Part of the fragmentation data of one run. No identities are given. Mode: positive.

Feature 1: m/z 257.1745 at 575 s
243.159 100
161.133 61
179.143 36
189.127 23
95.086 20
207.138 18
171.117 15
119.086 14
81.070 14
133.101 11
123.080 11
137.133 10
105.070 9
147.117 8
225.148 8
121.101 7
135.117 7
83.086 7
97.065 6
109.101 6
93.070 6
91.054 5

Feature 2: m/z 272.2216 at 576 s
240.196 100
194.190 21
177.164 17
95.086 14
121.101 12
195.174 9
81.070 8
187.148 6
97.101 6
107.086 6
135.117 5
109.101 5
83.086 5
222.185 4
138.128 4
212.201 4
93.070 3

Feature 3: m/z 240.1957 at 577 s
240.196 100
194.190 55
95.086 30
121.101 20
177.164 20
81.070 18
97.101 16
83.086 16
135.117 15
93.070 14
199.189 13
107.086 11
138.128 11
109.101 10
166.094 10
111.081 9
212.201 8
152.143 8
195.175 8
180.146 8
208.139 8
187.148 7

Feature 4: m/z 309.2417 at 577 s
277.216 100
309.242 35
93.070 18
107.086 17
165.127 15
95.086 15
81.070 15
115.039 15
151.112 15
121.101 14
99.081 13
109.101 12
133.101 12
125.096 12
221.117 10
135.117 9
97.101 9
79.054 9
95.049 9
135.080 9
147.117 9
105.070 8

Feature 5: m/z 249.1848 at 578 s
249.184 100
189.127 21
191.143 19
175.148 18
231.174 17
189.164 17
119.086 14
147.117 14
133.101 14
129.070 13
173.133 13
95.086 11
175.112 10
207.175 10
123.117 8
121.101 8
161.133 8
203.179 8
157.101 8
91.054 8
171.117 7
107.085 7

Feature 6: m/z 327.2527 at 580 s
113.096 100
277.216 89
85.101 76
98.984 73
121.101 58
95.086 50
309.242 44
295.225 42
139.112 37
81.070 34
149.096 33
107.085 29
93.070 29
165.127 28
327.251 24
109.101 23
183.138 21
155.107 19
131.085 19
97.065 18
133.102 17
123.081 16

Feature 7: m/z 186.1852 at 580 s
186.185 100
88.076 18
102.091 10
116.107 3
130.123 1
100.076 1
83.086 1
85.101 1
95.086 1

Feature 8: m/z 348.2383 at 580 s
111.044 100
129.055 69
161.081 69
153.127 46
143.070 46
115.075 43
101.060 28
147.065 28
135.117 24
185.154 23
281.174 18
331.212 14
299.185 14
83.049 14
129.018 13
171.138 13
97.065 12
313.201 11
130.022 6
203.164 5
107.086 5
93.070 5

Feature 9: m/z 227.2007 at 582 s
95.086 100
109.101 97
151.148 88
191.179 77
121.101 64
149.133 64
135.117 58
123.117 46
107.086 41
186.185 27
83.086 27
81.070 25
85.065 19
93.070 18
99.080 13
97.101 12
227.201 10
127.112 10
139.075 9
153.127 8
139.112 8
125.096 8

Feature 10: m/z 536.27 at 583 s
359.170 100
373.186 76
129.055 71
143.070 55
111.044 50
101.060 47
111.080 28
345.155 26
115.075 21
161.081 20
97.065 11
175.097 9
83.049 8
125.060 5
228.197 5
157.086 5
79.054 4
129.091 4
447.347 4
152.071 3
175.148 3
95.086 3

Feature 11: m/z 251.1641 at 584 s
251.164 100
195.102 45
191.143 19
233.154 14
219.138 14
109.101 13
121.101 13
107.086 13
95.086 12
81.070 12
93.070 11
173.132 10
139.039 9
145.101 9
159.117 9
205.159 9
133.101 9
98.984 8
135.117 8
135.080 8
149.132 8
149.096 8

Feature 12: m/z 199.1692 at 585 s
97.101 100
125.096 58
83.086 56
107.086 55
81.070 26
163.148 24
93.070 24
79.054 22
121.101 14
95.086 13
111.080 12
135.080 12
97.065 10
149.133 8
111.117 8
109.101 8
181.159 7
83.049 5
135.117 4
91.054 4
123.117 3
167.143 3

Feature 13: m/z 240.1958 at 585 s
163.148 100
181.159 55
95.086 52
240.197 48
81.070 40
175.148 40
83.086 38
97.101 36
109.101 35
107.086 34
199.169 24
121.101 24
111.081 22
93.070 20
97.065 19
193.159 17
125.096 15
162.137 12
114.055 12
222.186 12
123.117 12
135.117 11

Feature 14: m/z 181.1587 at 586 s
181.159 100
163.148 94
107.086 64
121.101 51
93.070 46
83.086 44
81.070 43
95.086 40
97.101 34
116.972 29
137.082 28
97.065 24
111.968 21
111.080 20
135.117 20
109.101 18
79.054 18
125.096 15
123.117 12
139.988 11
135.080 11
129.979 11

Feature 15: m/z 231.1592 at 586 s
125.096 100
97.101 73
203.128 36
107.085 36
135.080 29
217.144 29
153.091 26
83.086 18
129.054 11
93.070 9
147.065 9
79.054 9
171.102 8
111.044 8
101.060 7
81.070 7
139.112 6
171.138 6
157.122 6
121.101 5
111.080 3
143.107 3

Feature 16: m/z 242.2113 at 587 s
95.086 100
189.164 82
109.101 69
97.101 67
81.070 60
83.086 46
207.174 37
123.117 36
133.101 34
107.086 23
121.101 21
147.117 21
242.212 20
119.086 18
111.117 18
125.096 17
151.112 13
93.070 13
165.164 12
137.096 11
225.185 10
111.080 10

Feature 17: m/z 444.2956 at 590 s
217.107 100
111.044 35
129.055 26
210.185 18
185.081 16
143.070 14
161.081 11
115.075 10
83.049 6
97.065 6
228.196 6
427.269 6
299.104 5
95.086 5
109.101 4
175.148 4
123.081 4
147.065 4
81.070 4

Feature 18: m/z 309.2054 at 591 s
115.039 100
193.122 96
281.211 57
221.117 55
165.055 42
137.060 39
179.107 32
133.101 30
253.143 29
175.112 26
249.185 24
309.204 19
197.081 17
277.180 16
153.055 16
147.117 16
151.112 15
83.086 15
239.128 14
119.086 13
225.149 12
123.044 12

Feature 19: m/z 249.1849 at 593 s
249.185 100
213.164 41
231.174 24
163.148 17
203.180 16
147.117 13
173.133 13
133.101 12
189.164 12
207.174 10
107.086 10
177.164 9
161.133 8
221.190 8
95.086 8
171.117 8
165.127 8
121.101 7
109.101 5
81.070 4
119.086 4
135.117 3

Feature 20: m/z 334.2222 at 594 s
111.044 100
161.081 85
115.075 63
143.070 58
125.096 57
129.055 55
157.122 44
97.101 30
303.180 19
101.060 14
147.065 13
83.049 11
267.159 10
97.065 9
253.143 9
83.086 6
285.169 5
107.086 4
271.154 4
143.107 4
317.196 4
175.133 4

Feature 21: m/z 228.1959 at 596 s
95.086 100
109.101 69
175.148 64
81.070 42
83.086 35
97.101 28
193.159 25
133.101 20
119.086 16
93.070 15
151.148 12
111.081 11
147.117 10
107.086 10
149.132 9
137.096 9
96.089 8
123.117 8
97.065 8
110.105 8
121.101 8
135.117 8

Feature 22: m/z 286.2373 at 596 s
254.211 100
208.206 19
95.086 15
191.179 14
109.101 11
135.117 11
121.101 10
209.190 9
81.070 8
152.143 7
83.086 6
236.201 5
138.128 5
107.086 5
97.101 4
201.164 4
93.070 4
149.132 4
226.217 4
166.159 3
123.117 3
218.190 3

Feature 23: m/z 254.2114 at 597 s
254.212 100
208.206 42
95.086 30
109.101 22
81.070 17
135.117 17
152.144 17
121.101 16
191.180 14
138.128 13
83.086 12
97.101 10
93.070 10
166.159 10
107.086 9
124.112 8
226.217 8
209.190 7
236.201 7
218.191 7
149.133 6
123.117 5

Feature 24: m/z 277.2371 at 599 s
89.060 100
151.097 25
85.101 23
133.086 18
107.070 6
165.055 3

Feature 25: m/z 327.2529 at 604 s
277.216 100
113.096 99
121.101 80
85.101 75
139.112 68
95.086 63
309.242 43
81.070 36
93.070 36
183.138 35
149.096 35
165.128 33
147.117 26
217.144 25
155.107 25
107.086 25
295.226 23
167.107 17
79.054 17
131.086 17
309.148 15
97.101 15

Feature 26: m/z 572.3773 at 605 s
163.073 100
239.125 44
195.099 40
177.089 28
207.099 21
464.299 16
165.089 11
432.273 9
209.115 5
271.151 5
283.151 4
192.099 4

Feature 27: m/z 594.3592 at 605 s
594.359 100
293.133 90
337.160 29
325.160 14
261.107 6
228.196 4

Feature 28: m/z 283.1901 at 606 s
109.101 100
95.086 81
283.192 77
123.117 65
163.148 62
107.086 48
135.081 48
165.164 47
233.154 46
205.159 45
121.101 42
149.096 36
209.154 36
195.102 35
153.091 33
135.117 33
85.101 32
191.143 27
251.165 27
93.070 26
139.076 26
151.149 26

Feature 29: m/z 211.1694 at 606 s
211.170 100
95.086 75
109.101 65
127.076 45
165.164 35
123.081 32
81.070 30
83.086 26
123.117 25
97.101 21
109.065 21
137.096 15
141.091 13
95.049 13
85.101 12
85.065 12
119.086 8
175.149 8
193.159 8
113.060 8
155.107 8
137.133 7

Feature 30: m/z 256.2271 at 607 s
95.086 100
81.070 73
97.101 69
203.180 62
83.086 52
109.101 50
121.101 43
221.190 35
123.117 31
111.117 30
147.117 28
133.101 26
256.227 23
139.112 20
137.133 18
107.086 18
93.070 16
135.117 15
119.086 14
161.133 14
151.112 13
165.128 12

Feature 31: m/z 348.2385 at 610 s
111.044 100
161.081 66
129.055 56
139.112 56
115.075 52
143.070 46
171.138 32
101.060 21
147.065 17
317.196 16
83.049 14
121.101 13
97.065 13
267.159 12
285.169 10
299.185 9
81.070 8
281.174 7
111.117 6
153.128 5
93.070 5
97.101 4

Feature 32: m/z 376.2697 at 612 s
111.044 100
161.081 91
129.055 71
143.070 54
115.076 47
101.060 25
181.159 21
147.065 21
163.148 18
83.049 14
213.185 13
327.217 13
199.169 11
95.086 10
97.065 10
309.206 10
81.070 8
359.245 8
107.086 7
83.086 6
111.080 6
341.233 5

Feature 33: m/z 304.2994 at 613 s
304.300 100
91.054 43
212.238 26

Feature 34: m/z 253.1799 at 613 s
161.133 100
221.154 73
119.086 61
203.143 59
147.081 57
253.180 51
105.070 43
95.086 40
133.101 37
93.070 36
193.159 33
107.086 32
185.133 31
81.070 29
109.101 28
175.148 27
161.096 26
139.075 24
91.054 21
97.065 20
85.065 19
159.117 18

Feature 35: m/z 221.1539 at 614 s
221.154 100
161.133 54
203.143 32
119.086 29
147.081 29
105.070 23
133.101 22
107.086 21
161.096 20
147.117 20
93.070 19
95.086 19
175.148 18
109.101 18
121.101 18
81.070 18
165.091 15
137.096 13
203.180 12
185.133 11
149.096 10
135.117 10

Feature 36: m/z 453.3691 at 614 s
196.170 100
213.197 28
453.371 4
436.343 4
210.186 4
403.333 3
195.186 3
226.180 3

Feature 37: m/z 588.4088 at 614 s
163.073 100
239.125 79
460.304 37
177.089 31
492.330 30
416.278 27
207.099 19
195.099 17
209.115 14
419.278 12
355.225 10
387.251 10
448.304 9
165.089 9
254.212 8
428.279 8
271.151 8
343.224 8
266.211 7
524.355 7
179.105 7
434.286 5

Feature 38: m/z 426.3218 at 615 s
186.149 100
154.123 55
394.296 14
140.107 11
109.101 10
362.269 7
95.086 6
385.172 6
168.139 4
81.070 4
137.096 3
107.086 3
97.101 3
163.149 3

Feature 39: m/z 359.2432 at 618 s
111.044 100
129.055 80
101.060 60
163.148 52
181.159 42
147.065 41
161.081 28
83.049 21
115.076 21
143.071 17
199.169 16
81.070 14
213.185 12
107.086 12
97.065 11
83.086 11
95.086 11
121.101 10
97.101 10
327.217 10
309.206 9
93.070 7

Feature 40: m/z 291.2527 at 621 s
89.060 100
151.097 30
85.101 25
133.086 19
107.070 6

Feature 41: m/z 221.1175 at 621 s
161.096 100
165.055 74
221.118 61
179.107 59
175.112 24
203.107 22
137.060 12
133.101 4
193.123 3

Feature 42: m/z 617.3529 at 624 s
163.073 100
177.088 37
207.099 24
239.125 23
164.077 22
240.128 11
178.092 11
208.102 9
433.275 9
617.349 7
509.328 6
283.151 5
192.099 4
125.096 4
284.154 4
213.112 4

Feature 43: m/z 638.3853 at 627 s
337.160 100
638.383 72
369.187 16
237.112 8
209.118 5
210.185 4

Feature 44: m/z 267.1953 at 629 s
175.148 100
235.170 92
133.101 57
119.086 54
267.196 52
217.159 49
93.070 47
107.086 46
105.070 44
81.070 43
147.081 41
95.086 40
161.096 39
109.101 32
199.148 31
121.101 29
97.065 27
139.075 26
147.117 25
207.175 24
79.054 24
91.054 23

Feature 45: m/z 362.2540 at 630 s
129.055 100
101.060 65
199.169 48
167.143 36
149.133 31
111.044 15
115.039 11
161.081 11
115.075 8
87.044 7
153.128 7
143.071 7
147.065 6
97.065 6
313.201 6
83.086 5
185.154 5
93.070 4
331.212 4
109.101 4
135.117 4
95.086 4

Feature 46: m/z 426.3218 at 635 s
186.149 100
154.123 68
394.296 12
109.101 10
362.269 7
95.086 4
137.096 4
163.148 4
200.165 3

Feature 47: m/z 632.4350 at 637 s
177.089 100
207.099 93
283.151 45
239.126 34
163.073 33
460.304 19
536.357 18
504.330 16
301.161 15
472.303 8
266.211 7
253.141 6
269.136 5
223.131 5
193.120 5
443.264 4
234.185 4
125.096 4
209.115 3
428.278 3
179.105 3

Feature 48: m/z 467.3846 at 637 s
210.186 100
226.181 23
227.212 14
258.207 10
95.086 5
399.243 4
131.050 4
81.070 4
163.149 4
121.101 3
107.085 3

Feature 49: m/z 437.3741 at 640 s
210.186 100
227.212 18
95.086 8
109.102 7
81.070 5
119.086 4
420.348 3

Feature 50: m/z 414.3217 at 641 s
271.154 100
121.065 79
89.060 53
165.091 51
133.086 29
85.101 24
137.096 20
187.133 15
95.086 14
209.118 12
93.070 12
109.101 12
113.096 9
177.112 7
169.123 7
247.206 7
397.295 7
147.081 7
291.232 6
228.196 6
119.086 4
175.148 4

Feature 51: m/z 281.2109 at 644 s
249.185 100
189.164 85
93.070 59
81.070 55
119.086 55
133.101 51
105.070 50
107.086 50
281.212 50
95.086 49
161.096 45
231.175 44
147.117 44
121.101 40
147.081 39
139.076 34
79.054 28
221.190 27
97.065 26
109.101 25
91.054 24
213.164 24

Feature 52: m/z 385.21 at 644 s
349.236 100
385.211 69
295.227 7
277.216 5
141.128 5
95.086 5
174.100 4
109.101 4
107.086 3
81.070 3

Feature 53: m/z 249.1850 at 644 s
249.185 100
189.164 32
133.101 23
93.070 22
119.086 21
231.175 20
147.117 20
107.086 19
105.070 19
161.096 18
95.086 17
147.081 15
81.070 15
121.101 14
109.101 12
193.123 11
135.117 11
213.164 10
91.054 9
161.133 8
171.117 7
221.191 7

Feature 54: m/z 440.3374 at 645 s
200.165 100
154.123 77
408.311 10
109.101 10
362.269 9
137.096 3
163.148 3
168.138 3
95.086 3

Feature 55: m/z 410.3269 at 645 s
378.301 100
186.149 66
346.275 52
410.327 22
154.123 21
332.259 18
328.264 11
140.107 10
329.248 9
95.086 8
109.101 7
315.232 6
191.084 6
81.070 5
314.247 4
200.165 4
93.070 4
311.237 4
361.275 3
107.086 3
133.101 3
121.101 3

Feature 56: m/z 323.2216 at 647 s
291.195 100
111.044 87
165.091 57
193.123 29
107.086 24
245.190 21
171.102 21
125.096 20
109.101 17
135.081 15
153.091 14
93.070 14
263.201 13
98.984 12
151.112 12
97.101 11
273.184 10
203.128 10
95.086 10
81.070 10
79.055 10
99.081 8

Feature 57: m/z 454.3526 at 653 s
154.123 100
214.180 71
200.165 64
186.149 47
182.154 44
422.327 27
109.101 20
95.086 17
81.070 12
228.197 10
376.285 9
107.086 8
168.138 8
121.101 7
210.185 7
137.096 7
390.300 7
83.086 7
172.133 7
242.212 7
119.086 6
175.149 6

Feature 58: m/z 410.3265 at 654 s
200.165 100
154.123 61
210.185 16
211.189 15
109.101 9
410.325 5
95.086 4
186.149 4

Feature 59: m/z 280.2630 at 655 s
263.237 100
95.086 92
81.070 81
109.101 71
280.263 70
245.226 65
83.086 53
97.101 44
123.117 38
149.133 28
121.101 28
135.117 28
107.086 25
133.101 24
147.117 23
163.148 22
93.070 21
161.133 21
175.148 18
114.091 18
137.133 18
100.076 17

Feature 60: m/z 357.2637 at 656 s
111.044 100
115.075 79
357.262 76
161.081 68
129.055 63
143.070 48
127.075 36
113.060 28
95.086 26
83.049 23
81.070 21
97.065 18
109.101 17
325.238 16
293.210 15
163.148 14
95.049 14
275.200 12
101.060 11
83.086 10
121.101 8
181.158 8

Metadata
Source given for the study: environmental samples
Acquired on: Q Exactive
Study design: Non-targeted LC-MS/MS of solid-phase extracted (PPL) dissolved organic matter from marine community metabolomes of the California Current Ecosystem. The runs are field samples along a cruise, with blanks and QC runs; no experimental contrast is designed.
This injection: latitude and longitude as deposited: 34.85 N, 121.40 W; method: C18 reverse phase, positive ESI, Q Exactive
Title: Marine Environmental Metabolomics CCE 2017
